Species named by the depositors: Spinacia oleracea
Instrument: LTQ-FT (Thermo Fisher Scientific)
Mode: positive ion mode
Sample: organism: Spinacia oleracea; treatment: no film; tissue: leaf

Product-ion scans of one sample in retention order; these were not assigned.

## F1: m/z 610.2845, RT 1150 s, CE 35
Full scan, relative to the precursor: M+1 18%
592.2017 44
591.2527 27
578.2939 93
577.2006 242
449.3011 216
448.1989 983
437.1741 28
436.1851 145
434.1108 31
413.1716 20
404.2450 13
398.2189 231
397.2245 999
380.1989 14
369.2398 18
368.1141 105
366.2020 47
365.1840 144
348.2776 21
336.3616 24
334.2627 13
237.1493 13
236.1215 85
224.0957 29
196.1118 17
195.0617 168
192.1556 23
174.0636 36

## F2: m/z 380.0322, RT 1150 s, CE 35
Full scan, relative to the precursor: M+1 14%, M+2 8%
311.9261 999
311.0779 385
309.9902 79

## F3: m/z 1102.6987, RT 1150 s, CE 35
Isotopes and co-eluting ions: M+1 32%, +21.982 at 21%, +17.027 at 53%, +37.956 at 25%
1084.4922 342
1074.4398 29
1044.2468 230
971.3490 49
893.2517 102
892.1350 74
746.3630 32
731.3440 36
666.1989 999
665.2113 680
648.2289 249
647.4305 145
638.4359 35
633.4437 34
632.7331 30
620.3308 36
608.3750 70
607.1736 93
535.9397 33
514.2289 37
505.1530 40
504.2219 59
487.3437 49
486.2719 186
485.2767 108
392.1608 34
391.3127 58
339.1707 66

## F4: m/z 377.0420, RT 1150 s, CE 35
309.0327 999
307.9613 600

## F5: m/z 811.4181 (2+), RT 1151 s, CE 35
1223.5226 36
1222.4221 92
1221.5051 107
1166.5078 42
1165.4720 174
1164.4604 158
1066.4062 76
1065.3408 84
995.3834 37
994.3762 37
794.0233 38
793.2667 46
792.6238 24
788.5144 131
787.8373 87
780.3605 21
737.4391 174
736.6288 999
727.9431 67
723.6137 37
722.6763 221
681.0015 126
680.0994 650
666.9581 35
666.0643 251
657.5477 22
538.2462 21
308.1926 27

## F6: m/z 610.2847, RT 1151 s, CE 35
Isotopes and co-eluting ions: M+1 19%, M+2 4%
592.1645 42
591.2719 23
578.2275 90
577.2169 230
449.1403 214
448.1572 999
437.1969 29
436.1684 123
435.5266 20
434.2547 34
413.2703 18
404.2775 16
398.2478 200
397.2199 975
380.1289 23
369.1884 22
368.1773 114
366.3018 67
365.2496 136
348.1815 24
337.1686 17
336.2677 27
288.1826 13
236.2381 89
224.1849 23
195.1328 169
192.0786 22
174.0940 27

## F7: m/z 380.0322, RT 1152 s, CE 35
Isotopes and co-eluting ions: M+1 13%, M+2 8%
311.9709 999
311.1046 326
309.9678 68

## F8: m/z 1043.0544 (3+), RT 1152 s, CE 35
1483.8972 201
1482.8550 492
1480.6240 180
1474.5688 150
1427.5844 354
1399.5504 147
1369.9154 161
1025.5117 187
1019.1230 167
1018.4430 999
1017.7524 279
1013.1083 173
1012.3495 356
1009.3192 224
1008.6334 253
1006.0570 155
1002.8271 338
999.3715 173
989.0571 510
983.5048 260
982.7223 159
978.4404 150
973.3188 156
964.0117 371
960.4926 155
958.3984 264
955.8167 149
943.2422 154

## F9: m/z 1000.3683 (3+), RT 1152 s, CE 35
1410.3585 238
1409.4725 254
1407.5153 128
1379.1210 120
1323.1473 133
1297.1829 127
985.1051 340
982.8572 180
980.2903 215
979.4617 999
976.1462 325
974.0381 146
973.3024 453
970.1932 288
969.2568 213
967.7297 339
966.7341 360
964.0310 585
961.5558 307
960.4397 408
951.5010 119
946.8438 123
946.0657 157
940.5575 256
939.7523 151
938.8610 148
924.4784 146
919.6941 129

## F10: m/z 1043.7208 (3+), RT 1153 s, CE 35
1487.3077 232
1483.4952 403
1482.7788 365
1480.9786 218
1474.8098 224
1452.4720 285
1445.6755 252
1428.4056 438
1419.4396 258
1411.7510 239
1371.1903 274
1022.6311 280
1018.7572 436
1018.0813 719
1012.3311 999
1010.5051 252
1008.7729 619
1006.4937 372
1005.4766 305
1003.0076 347
997.1189 281
989.7482 346
988.9758 245
987.3843 332
986.5408 484
982.9727 277
973.8528 330
934.7623 224

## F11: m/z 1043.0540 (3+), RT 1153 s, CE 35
1482.7413 428
1473.7181 158
1458.0278 108
1445.2010 206
1427.7645 308
1411.0143 137
1398.6945 122
1370.0641 324
1359.9025 161
1298.4480 111
1024.2764 348
1022.2029 300
1019.1740 205
1018.0643 999
1012.2930 384
1009.2777 231
1008.6019 352
1006.4080 248
1005.5527 161
1002.9684 255
999.6367 148
997.1859 142
988.9238 443
982.8206 359
977.3456 157
973.9370 137
965.1211 159
963.8212 310

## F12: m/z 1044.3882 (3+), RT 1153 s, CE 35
1483.7867 545
1483.0067 537
1445.7517 413
1429.1243 638
1428.1053 581
1370.3717 325
1028.4318 611
1022.4075 411
1019.8970 573
1018.8700 999
1018.1732 756
1014.5137 527
1013.2256 748
1012.5020 486
1010.0385 491
1009.2694 776
1005.7212 328
1003.4398 349
995.5931 302
989.7987 323
989.0940 786
986.8409 291
983.2994 460
980.1765 287
964.4285 290
963.4305 335
962.2781 319
959.0157 286
